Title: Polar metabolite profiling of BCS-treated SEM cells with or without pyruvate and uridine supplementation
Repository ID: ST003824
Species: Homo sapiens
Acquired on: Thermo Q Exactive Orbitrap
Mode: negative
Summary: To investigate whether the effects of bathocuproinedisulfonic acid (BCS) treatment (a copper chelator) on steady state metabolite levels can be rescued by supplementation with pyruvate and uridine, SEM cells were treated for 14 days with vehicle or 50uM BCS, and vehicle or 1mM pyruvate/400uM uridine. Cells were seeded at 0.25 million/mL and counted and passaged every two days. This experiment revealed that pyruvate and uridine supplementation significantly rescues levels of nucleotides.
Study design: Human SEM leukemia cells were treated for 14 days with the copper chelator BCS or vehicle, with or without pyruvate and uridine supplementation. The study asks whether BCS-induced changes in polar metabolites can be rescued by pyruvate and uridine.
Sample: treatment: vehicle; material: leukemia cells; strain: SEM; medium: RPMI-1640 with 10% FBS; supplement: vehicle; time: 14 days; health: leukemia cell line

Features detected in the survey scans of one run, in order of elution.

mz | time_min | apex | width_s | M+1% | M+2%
834.532 | 1.75 | 8.8e5 | 9 | 70 | -
836.550 | 1.75 | 8.6e5 | 7 | 50 | -
760.519 | 1.75 | 7.8e5 | 7 | 47 | -
786.534 | 1.75 | 7.6e5 | 7 | 38 | -
863.571 | 1.75 | 6.9e5 | 9 | 49 | -
838.567 | 1.75 | 6.4e5 | 9 | 51 | -
812.548 | 1.75 | 6.0e5 | 9 | 41 | -
434.309 | 1.75 | 5.3e5 | 7 | 30 | -
913.584 | 1.75 | 3.3e5 | 6 | 45 | -
98.398 | 1.75 | 3.0e5 | 6 | - | -
774.538 | 1.75 | 2.2e5 | 6 | - | -
87.619 | 1.75 | 2.2e5 | 6 | - | -
473.282 | 1.75 | 2.2e5 | 6 | 28 | -
463.767 | 1.75 | 1.2e5 | 3 | - | -
353.216 | 1.75 | 1.0e5 | 4 | - | -
98.396 | 1.75 | 1.0e5 | 7 | - | -
337.205 | 1.75 | 7.7e4 | 4 | - | -
406.278 | 1.75 | 7.6e4 | 3 | - | -
506.271 | 1.75 | 6.4e4 | 6 | - | -
312.291 | 1.78 | 1.3e6 | 7 | - | -
810.533 | 1.78 | 8.0e5 | 7 | 49 | -
183.011 | 1.78 | 7.3e5 | 9 | - | -
626.273 | 1.78 | 7.0e5 | 6 | 29 | -
861.556 | 1.78 | 6.5e5 | 6 | 77 | -
282.280 | 1.78 | 5.7e5 | 6 | - | -
393.769 | 1.78 | 5.2e5 | 7 | - | -
328.286 | 1.78 | 5.0e5 | 9 | - | -
265.148 | 1.78 | 3.8e5 | 8 | - | -
776.561 | 1.78 | 3.5e5 | 7 | - | -
298.943 | 1.78 | 3.3e5 | 5 | - | -
344.979 | 1.78 | 1.5e5 | 3 | - | -
735.175 | 1.80 | 1.3e6 | 7 | 37 | -
750.550 | 1.80 | 1.2e6 | 10 | 46 | -
764.528 | 1.80 | 9.3e5 | 9 | 38 | -
721.160 | 1.80 | 8.3e5 | 6 | 30 | -
749.193 | 1.80 | 8.3e5 | 6 | 39 | -
742.542 | 1.80 | 6.9e5 | 15 | - | -
269.248 | 1.80 | 6.7e5 | 10 | - | -
722.516 | 1.80 | 5.2e5 | 12 | - | -
748.531 | 1.80 | 5.1e5 | 13 | - | -
